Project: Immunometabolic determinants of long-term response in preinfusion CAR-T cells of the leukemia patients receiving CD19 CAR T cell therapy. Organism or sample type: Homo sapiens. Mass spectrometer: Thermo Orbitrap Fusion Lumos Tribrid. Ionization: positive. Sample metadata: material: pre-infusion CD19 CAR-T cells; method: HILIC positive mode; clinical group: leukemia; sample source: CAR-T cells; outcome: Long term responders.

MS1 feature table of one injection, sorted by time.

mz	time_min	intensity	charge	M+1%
175.0012	10.84	1.5e5	-	-
87.0917	10.85	8.1e5	-	-
74.0964	10.85	7.5e5	-	-
152.0473	10.85	6.2e5	-	-
90.0913	10.85	5.1e5	-	-
96.0443	10.85	5.0e5	-	-
129.1022	10.85	4.8e5	-	-
139.9879	10.85	4.7e5	-	-
157.9746	10.86	6.3e5	-	-
291.9071	10.88	2.2e5	-	-
331.0024	10.91	1.3e5	-	-
74.0964	10.95	8.7e5	-	-
87.0916	10.96	8.0e5	1	7
90.0913	10.96	5.7e5	-	-
74.0964	10.98	7.6e5	-	-
111.0552	10.98	3.9e5	-	-
137.0709	10.98	1.6e5	-	-
96.0443	11.05	5.8e5	-	-
132.1019	11.05	2.3e5	-	-
159.9700	11.06	2.5e5	-	-
104.9923	11.06	1.8e5	-	-
126.0549	11.09	3.8e5	1	9
117.0658	11.09	9.7e4	-	-
109.0760	11.10	1.7e5	-	-
189.1234	11.10	1.4e5	-	-
87.0917	11.11	8.5e5	-	-
74.0964	11.11	7.5e5	-	-
90.0913	11.11	6.1e5	-	-
145.0972	11.11	5.4e5	1	9
83.0603	11.11	5.2e5	-	-
129.1022	11.11	5.0e5	-	-
113.0709	11.11	4.4e5	-	-
161.0920	11.11	1.2e5	-	-
193.0640	11.11	1.1e5	-	-
139.0502	11.11	1.0e5	-	-
280.9543	11.12	9.7e4	-	-
72.0443	11.14	1.8e5	-	-
139.0865	11.15	1.1e5	-	-
129.1022	11.18	4.8e5	-	-
90.0913	11.19	5.9e5	-	-
114.0549	11.19	1.7e5	-	-
74.0964	11.20	7.7e5	1	6
96.0443	11.20	6.3e5	-	-
234.9069	11.21	1.2e5	-	-
96.0443	11.24	5.8e5	-	-
90.0913	11.25	6.2e5	-	-
83.0603	11.27	5.3e5	-	-
139.0178	11.27	1.0e5	-	-
127.0866	11.28	5.3e5	-	-
154.0050	11.28	1.2e5	-	-
187.1442	11.28	1.1e5	-	-
100.0393	11.28	1.0e5	-	-
96.0443	11.28	5.8e5	-	-
129.1022	11.28	5.7e5	-	-
97.9913	11.28	2.2e5	-	-
173.1284	11.29	1.0e6	-	-
126.0549	11.29	3.9e5	1	8
101.1073	11.29	3.3e5	-	-
143.9948	11.29	1.2e5	-	-
112.0756	11.29	9.8e4	-	-
327.0083	11.30	3.8e5	1	10
157.0972	11.30	2.7e5	-	-
218.9342	11.30	2.3e5	-	-
125.0363	11.30	1.5e5	-	-
93.0213	11.31	2.8e5	-	-
354.8669	11.31	1.6e5	-	-
332.8851	11.31	1.4e5	-	-
315.9641	11.31	1.4e5	-	-
158.9724	11.31	1.2e5	-	-
87.0916	11.32	8.6e5	-	-
74.0964	11.32	7.8e5	-	-
96.0443	11.32	6.1e5	-	-
98.9752	11.32	2.1e5	-	-
193.9301	11.32	1.9e5	-	-
256.8899	11.32	1.7e5	-	-
139.0178	11.32	1.1e5	-	-
104.0706	11.33	4.3e5	-	-
275.9346	11.33	4.1e5	-	-
88.0757	11.33	2.3e5	-	-
103.0866	11.33	1.3e5	-	-
155.0815	11.34	2.3e5	-	-
335.9469	11.35	1.5e5	-	-
201.1234	11.36	4.1e5	1	16
177.9577	11.36	2.3e5	-	-
214.9876	11.36	1.6e5	-	-
242.9826	11.36	1.2e5	-	-
116.9858	11.36	1.1e5	-	-
174.1318	11.36	1.1e5	-	-
173.0784	11.36	9.8e4	-	-
90.0913	11.37	6.3e5	-	-
125.0557	11.37	1.2e5	-	-
198.9894	11.37	1.1e5	-	-
111.0552	11.38	4.7e5	-	-
237.9789	11.38	3.5e5	-	-
87.0917	11.39	8.9e5	-	-
115.1229	11.39	1.2e5	-	-
256.9646	11.39	1.2e5	-	-
95.0184	11.39	9.7e4	-	-
185.0922	11.39	2.0e5	-	-
338.9676	11.39	1.3e5	-	-
